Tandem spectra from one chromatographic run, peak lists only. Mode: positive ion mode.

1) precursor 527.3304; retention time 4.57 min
123.1203 (100%)
237.1700 (90%)
385.1280 (83%)

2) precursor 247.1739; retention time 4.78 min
124.0860 (100%)
127.0829 (5%)

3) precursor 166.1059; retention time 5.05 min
124.0875 (100%)
126.0051 (11%)
149.0803 (14%)

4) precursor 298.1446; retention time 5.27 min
168.0907 (15%)
200.0795 (12%)
257.0453 (17%)
257.2493 (6%)
267.9734 (8%)
269.1495 (12%)
270.1581 (100%)
298.1467 (50%)

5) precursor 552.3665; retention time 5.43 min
476.7470 (13%)
511.3399 (100%)
511.3969 (31%)

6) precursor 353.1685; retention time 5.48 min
148.0816 (10%)
277.2681 (8%)
307.1617 (11%)
335.1483 (7%)
344.3528 (3%)
353.1706 (100%)

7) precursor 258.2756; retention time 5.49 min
192.0238 (77%)
235.9350 (55%)
236.1549 (100%)

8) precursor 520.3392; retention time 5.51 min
71.0749 (28%)
184.0769 (23%)
184.1532 (4%)
184.9905 (4%)
502.3443 (23%)
520.3340 (100%)

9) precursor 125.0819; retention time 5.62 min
77.9019 (13%)
113.6782 (12%)
125.0804 (100%)

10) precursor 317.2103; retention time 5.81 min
175.0638 (9%)
179.0702 (28%)
179.1220 (3%)
179.1965 (4%)
220.1088 (5%)
227.1004 (10%)
249.1545 (8%)
289.2156 (8%)
305.2335 (5%)
317.2068 (100%)

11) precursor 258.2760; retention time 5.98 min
241.2102 (11%)
258.2753 (100%)

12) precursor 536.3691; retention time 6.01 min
451.3751 (14%)
495.3404 (100%)
501.2253 (7%)
513.3745 (20%)

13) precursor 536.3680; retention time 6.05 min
158.1085 (21%)
334.8241 (8%)
495.3364 (100%)
531.5255 (4%)

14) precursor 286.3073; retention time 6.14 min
196.0918 (15%)
217.1217 (4%)
286.3102 (100%)

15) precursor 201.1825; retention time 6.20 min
71.0866 (7%)
93.0710 (23%)
201.1855 (100%)

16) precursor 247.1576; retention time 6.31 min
124.0877 (100%)
124.1070 (14%)
148.0864 (9%)
178.9911 (7%)
189.1120 (7%)
206.1425 (13%)
232.0274 (11%)

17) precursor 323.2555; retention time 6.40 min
86.2745 (12%)
248.0290 (8%)
323.2564 (100%)

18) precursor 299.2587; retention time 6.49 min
97.0982 (17%)
109.1047 (8%)
123.1209 (9%)
147.1184 (10%)
151.1459 (8%)
155.0743 (4%)
171.1433 (10%)
203.1791 (7%)
207.1227 (8%)
229.1243 (7%)
256.1347 (8%)
281.2436 (18%)
282.1698 (10%)
299.2605 (100%)

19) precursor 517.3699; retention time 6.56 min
510.1273 (5%)
510.1856 (5%)
517.3769 (100%)

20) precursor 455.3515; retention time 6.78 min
149.1324 (31%)
175.1467 (17%)
187.1524 (65%)
189.1657 (36%)
191.1805 (16%)
203.1797 (39%)
217.1953 (17%)
231.2168 (26%)
235.1968 (17%)
247.1644 (47%)
391.3471 (22%)
409.3431 (100%)
437.3378 (60%)
455.3464 (59%)

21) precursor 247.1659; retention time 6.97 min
107.0627 (7%)
124.0901 (100%)
124.8518 (5%)
148.0868 (20%)

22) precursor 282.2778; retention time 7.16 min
95.0881 (12%)
111.0799 (10%)
111.1113 (9%)
114.0885 (27%)
135.1170 (9%)
139.1115 (8%)
142.1242 (8%)
179.0847 (8%)
184.1696 (14%)
205.1928 (7%)
225.1154 (8%)
240.2329 (12%)
247.2451 (18%)
282.2746 (100%)

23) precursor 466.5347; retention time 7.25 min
320.0764 (100%)

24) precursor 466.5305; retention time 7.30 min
171.2518 (13%)
402.9598 (7%)
466.5314 (100%)

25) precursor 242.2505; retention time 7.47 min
187.1117 (13%)
205.1251 (8%)
218.1289 (7%)
225.1310 (6%)
225.2413 (10%)
226.9003 (3%)
242.2490 (100%)

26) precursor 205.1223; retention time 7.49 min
163.0746 (12%)
163.9363 (5%)
177.0714 (12%)
188.1053 (6%)
205.1208 (100%)

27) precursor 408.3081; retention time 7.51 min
81.0179 (11%)
94.0280 (10%)
96.0072 (7%)
113.0032 (7%)
178.1226 (16%)
206.1528 (21%)
208.1278 (7%)
219.9878 (6%)
221.1757 (55%)
236.1634 (86%)
250.1756 (100%)
266.1671 (15%)
362.3075 (18%)
406.2917 (16%)

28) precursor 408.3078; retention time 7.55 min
81.0188 (8%)
122.0597 (7%)
138.0512 (8%)
151.0624 (8%)
178.1227 (8%)
180.0995 (7%)
206.1521 (11%)
236.1569 (48%)
249.1760 (7%)
250.1785 (100%)
256.9236 (9%)
266.1733 (43%)
362.2995 (8%)
406.2953 (7%)

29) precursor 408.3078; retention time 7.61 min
81.0176 (20%)
94.0274 (15%)
124.0339 (8%)
150.0842 (10%)
178.1168 (18%)
206.1488 (17%)
220.1628 (23%)
221.1729 (11%)
236.1615 (45%)
236.1906 (10%)
249.1698 (8%)
250.1770 (100%)
266.1651 (29%)
362.3033 (10%)

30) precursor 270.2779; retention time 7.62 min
81.0689 (100%)
102.0943 (58%)
124.0975 (15%)
174.1074 (73%)
233.2314 (94%)

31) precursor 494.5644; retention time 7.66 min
492.0959 (14%)
494.5620 (100%)

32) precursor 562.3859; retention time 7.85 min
521.3586 (100%)
521.4414 (11%)
522.3724 (14%)

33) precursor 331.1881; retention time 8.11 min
173.0601 (26%)
174.0735 (17%)
183.0732 (18%)
205.1216 (19%)
205.1472 (16%)
217.1164 (17%)
225.1371 (34%)
229.1209 (18%)
267.1750 (50%)
285.1843 (100%)
287.2006 (16%)
294.7047 (18%)
303.1993 (30%)
331.1854 (89%)

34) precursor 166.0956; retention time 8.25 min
124.0880 (45%)
125.0735 (19%)
125.0983 (7%)
132.0792 (5%)
149.0669 (9%)
166.0961 (100%)

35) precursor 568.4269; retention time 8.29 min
109.0986 (5%)
119.0886 (5%)
135.1142 (9%)
157.0963 (10%)
159.1138 (11%)
171.1176 (5%)
185.1380 (5%)
209.1284 (7%)
251.1814 (7%)
338.2621 (10%)
430.3200 (7%)
430.3404 (5%)
476.3668 (24%)
568.4271 (100%)

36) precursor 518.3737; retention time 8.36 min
177.8546 (21%)
270.3240 (12%)
305.1227 (64%)
361.1938 (97%)
417.2491 (100%)
438.8804 (14%)
473.3113 (51%)
473.3430 (24%)

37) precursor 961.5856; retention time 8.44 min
683.3469 (94%)
683.4249 (100%)
843.4997 (74%)
929.5081 (61%)

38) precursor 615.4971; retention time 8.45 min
137.1371 (11%)
173.1304 (17%)
205.1954 (18%)
235.1968 (16%)
261.2274 (11%)
302.1739 (10%)
313.2595 (10%)
333.2384 (19%)
337.2847 (14%)
405.3706 (16%)
441.3625 (10%)
523.4542 (18%)
597.4927 (11%)
615.5018 (100%)

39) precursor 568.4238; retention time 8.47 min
109.1021 (13%)
138.1023 (9%)
147.1129 (13%)
173.1300 (11%)
182.1110 (10%)
201.1684 (11%)
202.1395 (16%)
205.1011 (12%)
212.1588 (10%)
253.1927 (8%)
338.2676 (10%)
430.3180 (10%)
476.3731 (15%)
568.4206 (100%)

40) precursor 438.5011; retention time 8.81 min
420.7519 (4%)
438.5010 (100%)

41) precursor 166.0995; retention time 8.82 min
113.9561 (3%)
114.9280 (3%)
123.0832 (3%)
124.0875 (68%)
125.0695 (3%)
149.0952 (7%)
166.0989 (100%)

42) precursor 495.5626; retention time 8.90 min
271.3254 (4%)
495.5679 (100%)

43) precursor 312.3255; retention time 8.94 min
249.0572 (4%)
253.2188 (6%)
312.3278 (100%)

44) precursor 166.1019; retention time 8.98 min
107.0645 (7%)
124.0870 (100%)
125.0792 (33%)
148.0929 (17%)
149.0799 (7%)

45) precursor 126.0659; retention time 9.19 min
125.0719 (5%)
125.0964 (4%)
126.0661 (100%)
126.0917 (28%)
126.0995 (19%)

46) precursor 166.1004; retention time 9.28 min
124.0865 (49%)
124.1175 (2%)
125.0800 (7%)
141.0100 (2%)
149.0722 (4%)
166.0983 (100%)

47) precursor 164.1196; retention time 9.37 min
147.0925 (14%)
148.0843 (7%)
164.1156 (100%)

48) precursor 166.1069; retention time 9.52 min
107.0854 (5%)
109.0777 (5%)
110.0708 (8%)
124.0873 (100%)
125.0769 (28%)
148.0878 (9%)
163.9260 (6%)

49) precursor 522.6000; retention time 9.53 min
454.6089 (4%)
522.5958 (100%)

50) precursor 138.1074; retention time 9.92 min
110.0704 (100%)

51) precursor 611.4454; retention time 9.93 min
200.0460 (6%)
333.2017 (7%)
339.1942 (12%)
611.4428 (100%)

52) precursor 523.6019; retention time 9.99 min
491.0942 (100%)

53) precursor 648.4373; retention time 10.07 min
607.4120 (100%)
608.3555 (16%)
610.8490 (8%)
612.0681 (11%)

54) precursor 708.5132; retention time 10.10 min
251.0464 (19%)
307.0983 (7%)
327.0747 (24%)
383.1419 (54%)
439.2000 (75%)
440.1942 (10%)
495.2654 (100%)
496.2850 (8%)
551.3289 (48%)
607.3785 (49%)
635.3270 (6%)
663.4520 (62%)
664.4565 (13%)
708.5089 (87%)

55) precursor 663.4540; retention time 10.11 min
307.1134 (12%)
327.0808 (44%)
328.0881 (6%)
363.1771 (6%)
383.1351 (30%)
383.2166 (7%)
439.2003 (50%)
495.2684 (100%)
496.2729 (18%)
551.3225 (54%)
552.3421 (5%)
607.3903 (42%)
608.4010 (12%)
663.4491 (47%)

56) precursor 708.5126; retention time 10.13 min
327.0782 (20%)
327.1107 (4%)
383.1387 (22%)
439.2032 (49%)
439.2667 (5%)
495.2720 (48%)
496.2690 (11%)
551.3279 (46%)
552.3198 (4%)
607.3873 (31%)
608.3928 (4%)
663.4523 (100%)
664.4570 (24%)
708.5119 (67%)

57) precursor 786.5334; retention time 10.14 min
124.0875 (100%)
383.1340 (7%)
551.3334 (5%)
607.3973 (14%)
608.4177 (5%)
663.4565 (30%)
664.4388 (6%)

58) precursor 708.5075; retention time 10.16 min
327.0827 (21%)
327.1241 (9%)
363.1656 (7%)
383.1507 (15%)
439.2061 (62%)
495.2663 (100%)
496.2610 (11%)
551.3248 (55%)
551.8968 (6%)
607.3743 (39%)
663.4487 (99%)
664.4443 (31%)
665.4519 (9%)
708.5037 (93%)

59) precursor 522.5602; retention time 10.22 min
185.3359 (100%)

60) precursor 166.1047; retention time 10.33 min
101.8629 (12%)
108.0826 (14%)
124.0849 (100%)
124.1080 (13%)
125.0777 (76%)
149.0878 (25%)

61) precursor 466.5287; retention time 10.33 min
353.1723 (100%)

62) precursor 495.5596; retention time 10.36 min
163.5927 (100%)

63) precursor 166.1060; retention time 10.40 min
84.0424 (5%)
100.1100 (11%)
106.9069 (7%)
124.0877 (100%)
125.0802 (24%)
125.9967 (7%)
149.0664 (11%)
149.1052 (7%)
149.1295 (9%)

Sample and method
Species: Rosmarinus officinalis
Acquired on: Maxis II qTOF
Setting: plant zone 7
Method: Maxis II qTOF
Material: stem
Data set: Rosmarinus officinalis - Rosemary plant - 3D molecular cartography
Repository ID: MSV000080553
